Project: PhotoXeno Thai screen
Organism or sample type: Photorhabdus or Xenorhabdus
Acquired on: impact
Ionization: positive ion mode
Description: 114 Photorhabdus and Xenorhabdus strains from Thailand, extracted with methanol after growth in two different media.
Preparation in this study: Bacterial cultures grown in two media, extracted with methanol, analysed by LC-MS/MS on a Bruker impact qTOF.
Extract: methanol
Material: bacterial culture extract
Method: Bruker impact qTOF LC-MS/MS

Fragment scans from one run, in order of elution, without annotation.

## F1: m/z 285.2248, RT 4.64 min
(100.075 4.1)
(114.090 100.0)
(115.093 6.7)
(131.128 5.0)
(141.113 8.1)
(142.086 63.1)
(143.089 5.7)
(185.165 14.9)
(213.160 25.1)
(227.187 11.5)
(244.213 58.9)
(245.217 8.3)

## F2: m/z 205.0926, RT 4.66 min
(103.053 27.2)
(115.054 4.4)
(117.057 5.0)
(118.064 13.5)
(120.080 100.0)
(121.084 11.7)
(130.065 8.9)
(146.059 7.5)

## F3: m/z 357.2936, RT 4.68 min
(116.070 71.6)
(117.073 4.2)
(120.080 90.0)
(121.083 6.9)
(213.123 13.5)
(217.133 100.0)
(218.137 12.6)
(245.128 18.4)
(263.139 15.2)

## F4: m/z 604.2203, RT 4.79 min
(197.128 7.1)
(213.123 100.0)
(214.126 9.3)
(229.097 13.9)
(245.128 8.9)
(277.103 4.9)
(296.197 28.7)
(312.191 6.6)
(360.192 21.4)
(367.270 9.0)
(395.265 66.7)
(396.268 10.4)
(457.172 7.0)
(604.224 15.5)

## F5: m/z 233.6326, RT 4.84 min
(103.053 20.8)
(120.080 100.0)
(131.049 12.8)
(137.023 13.9)
(139.085 14.5)
(154.098 9.1)
(158.081 27.5)
(159.045 39.6)
(173.059 9.2)
(181.108 12.2)
(199.118 9.2)
(200.103 26.8)
(215.106 42.4)
(217.129 25.7)

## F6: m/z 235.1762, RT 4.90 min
(103.053 23.1)
(105.044 4.1)
(105.068 35.9)
(115.053 4.9)
(116.048 4.3)
(120.080 100.0)
(125.105 5.1)
(130.062 5.2)
(131.049 8.4)
(137.022 28.2)
(144.044 8.2)
(159.044 7.1)
(163.124 4.7)
(187.087 5.6)

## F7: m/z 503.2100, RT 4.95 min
(116.070 8.3)
(130.065 9.1)
(183.092 10.8)
(184.076 46.8)
(185.078 5.9)
(188.071 6.4)
(213.124 7.4)
(229.097 100.0)
(230.101 14.3)
(283.145 5.7)
(390.181 6.1)
(503.215 5.0)

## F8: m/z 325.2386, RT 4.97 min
(98.023 8.2)
(110.070 8.0)
(112.087 13.1)
(114.090 100.0)
(116.070 81.0)
(120.080 8.0)
(141.102 9.7)
(142.086 37.9)
(146.059 9.8)
(171.149 8.4)
(185.165 23.8)
(188.071 10.6)
(213.160 7.9)
(225.171 8.8)

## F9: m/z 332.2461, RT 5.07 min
(95.059 7.9)
(112.086 39.2)
(114.090 89.4)
(142.086 100.0)
(143.089 8.0)
(185.165 18.0)
(196.133 14.8)
(213.160 35.1)
(220.168 15.0)
(225.171 23.6)
(227.176 9.5)
(255.170 8.0)
(326.244 47.0)
(327.247 8.6)

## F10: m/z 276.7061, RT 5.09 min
(116.034 8.5)
(129.069 24.1)
(129.102 14.8)
(133.060 41.1)
(147.080 100.0)
(148.083 13.3)
(192.094 19.7)
(197.130 7.4)
(203.085 10.6)
(205.102 10.5)
(220.088 48.3)
(235.111 8.5)
(256.133 8.2)
(262.107 11.2)

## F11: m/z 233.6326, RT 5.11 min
(103.053 21.2)
(112.086 18.8)
(122.059 19.6)
(131.049 18.2)
(139.086 27.1)
(149.059 21.9)
(158.082 53.7)
(159.044 100.0)
(173.059 17.7)
(181.108 22.6)
(200.103 63.2)
(215.107 65.9)
(217.130 32.3)
(232.133 43.7)

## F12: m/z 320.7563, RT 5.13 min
(110.071 13.3)
(114.090 82.4)
(116.070 16.2)
(142.085 73.7)
(150.129 41.5)
(185.165 41.2)
(196.134 41.0)
(202.191 57.4)
(213.159 52.0)
(214.164 8.1)
(220.167 100.0)
(227.177 8.7)
(276.710 31.2)
(277.213 15.2)

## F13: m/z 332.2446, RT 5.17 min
(95.059 7.6)
(112.086 39.5)
(114.090 87.0)
(142.086 100.0)
(143.089 7.6)
(185.164 18.4)
(196.133 14.7)
(213.160 34.7)
(220.168 16.5)
(225.171 24.2)
(227.175 9.5)
(276.709 7.1)
(326.243 46.6)
(327.247 8.1)

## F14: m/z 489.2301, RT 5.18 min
(116.070 27.6)
(120.079 7.7)
(136.075 21.7)
(169.133 40.9)
(197.128 21.1)
(213.123 100.0)
(214.126 7.7)
(229.119 6.1)
(233.127 9.3)
(251.122 10.1)
(261.123 9.5)
(265.118 9.3)
(326.171 16.8)
(489.234 14.0)

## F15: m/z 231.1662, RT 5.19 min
(103.052 68.6)
(110.070 42.7)
(115.053 39.3)
(117.068 27.7)
(122.058 23.2)
(130.064 23.5)
(131.048 41.7)
(139.086 48.8)
(145.065 48.8)
(155.058 24.5)
(158.081 34.3)
(159.045 100.0)
(203.084 28.0)
(215.105 24.3)

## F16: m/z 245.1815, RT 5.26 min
(103.053 34.5)
(116.048 11.4)
(118.064 12.0)
(120.079 11.6)
(130.064 22.9)
(145.075 38.7)
(170.071 34.9)
(172.087 97.9)
(197.128 12.9)
(198.066 100.0)
(199.070 19.7)
(200.081 10.4)
(216.077 18.2)
(243.088 59.9)

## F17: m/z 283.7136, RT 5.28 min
(116.070 5.8)
(129.102 5.9)
(130.064 100.0)
(131.067 10.0)
(191.086 25.2)
(192.093 44.3)
(193.097 10.1)
(202.078 8.2)
(203.084 13.8)
(204.091 6.8)
(205.101 9.1)
(219.081 6.3)
(220.089 54.5)
(221.091 11.9)

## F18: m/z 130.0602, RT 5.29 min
(100.000 25.0)
(102.047 16.1)
(103.004 21.4)
(103.053 88.4)
(104.055 27.7)
(118.064 21.4)
(130.064 100.0)

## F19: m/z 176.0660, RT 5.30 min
(103.053 26.1)
(128.049 6.2)
(130.064 100.0)
(131.067 12.6)

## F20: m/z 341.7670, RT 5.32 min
(100.111 32.3)
(112.086 28.9)
(114.090 90.8)
(128.106 18.0)
(142.086 100.0)
(156.101 16.3)
(185.165 23.4)
(213.160 32.8)
(225.171 15.4)
(227.176 26.3)
(244.213 17.9)
(326.244 28.9)
(340.259 24.5)
(341.770 8.5)

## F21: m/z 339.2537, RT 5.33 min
(100.111 36.2)
(112.086 31.3)
(114.090 85.5)
(128.106 19.2)
(142.086 100.0)
(156.101 18.0)
(185.165 21.0)
(196.133 7.8)
(213.160 30.8)
(225.171 15.2)
(227.176 26.5)
(244.213 15.1)
(255.170 8.5)
(326.244 26.1)

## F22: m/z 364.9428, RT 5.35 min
(95.084 4.4)
(116.070 18.7)
(129.102 16.0)
(215.139 7.2)
(255.170 6.5)
(257.197 5.5)
(294.892 6.6)
(295.226 3.4)
(355.275 3.9)
(358.942 27.8)
(359.276 18.8)
(360.947 11.7)
(361.281 9.9)
(364.946 100.0)

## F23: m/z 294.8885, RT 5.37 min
(100.038 14.8)
(110.070 12.4)
(116.070 100.0)
(120.079 12.5)
(125.070 10.8)
(129.101 14.7)
(132.042 13.3)
(156.101 18.3)
(219.076 17.2)
(220.087 19.4)
(246.151 9.8)
(257.199 10.6)
(260.169 29.9)
(285.193 10.2)

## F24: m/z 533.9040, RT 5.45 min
(116.069 100.0)
(129.102 36.4)
(130.048 25.8)
(174.057 27.5)
(211.145 54.5)
(213.123 95.6)
(217.061 69.3)
(229.154 24.8)
(243.077 39.3)
(279.145 60.4)
(310.210 92.1)
(423.297 62.4)
(532.269 27.0)
(533.906 86.0)

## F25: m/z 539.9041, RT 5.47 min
(116.070 65.3)
(129.100 19.7)
(183.149 77.4)
(185.164 17.0)
(211.144 100.0)
(212.146 19.9)
(213.123 26.3)
(213.158 28.3)
(229.155 24.7)
(310.212 58.9)
(311.218 17.9)
(312.227 12.8)
(423.295 26.8)
(539.905 21.4)

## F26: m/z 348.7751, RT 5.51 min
(100.111 87.5)
(112.086 27.0)
(114.090 100.0)
(128.106 57.4)
(142.086 95.8)
(156.101 55.7)
(185.164 23.8)
(199.180 12.8)
(213.160 30.4)
(227.176 31.7)
(244.213 33.6)
(326.243 15.1)
(340.260 33.9)
(348.778 17.0)

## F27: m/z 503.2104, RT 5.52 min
(130.064 9.9)
(183.091 11.5)
(184.075 46.0)
(185.079 5.7)
(188.071 5.9)
(229.097 100.0)
(230.100 12.2)
(283.144 4.4)
(503.213 4.8)

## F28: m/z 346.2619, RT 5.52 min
(100.111 100.0)
(112.086 21.5)
(114.090 93.5)
(128.106 51.3)
(142.086 92.6)
(156.102 47.9)
(185.165 26.2)
(199.180 13.9)
(213.160 29.0)
(225.171 10.1)
(227.177 30.2)
(244.213 35.8)
(326.244 12.9)
(340.259 34.0)

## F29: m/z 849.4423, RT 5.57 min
(116.070 20.7)
(129.101 19.9)
(184.076 4.9)
(213.123 33.8)
(230.113 11.2)
(298.276 8.4)
(385.295 5.5)
(441.835 5.5)
(539.414 4.8)
(547.925 100.0)
(548.424 56.9)
(548.928 24.7)
(549.434 5.1)
(553.920 4.9)

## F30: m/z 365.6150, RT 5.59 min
(95.084 7.2)
(97.100 10.4)
(129.102 67.9)
(257.197 20.0)
(280.263 4.7)
(289.217 9.6)
(294.892 38.2)
(295.226 15.4)
(298.274 9.6)
(353.940 22.9)
(354.273 18.7)
(359.948 100.0)
(360.281 35.0)
(363.947 7.4)
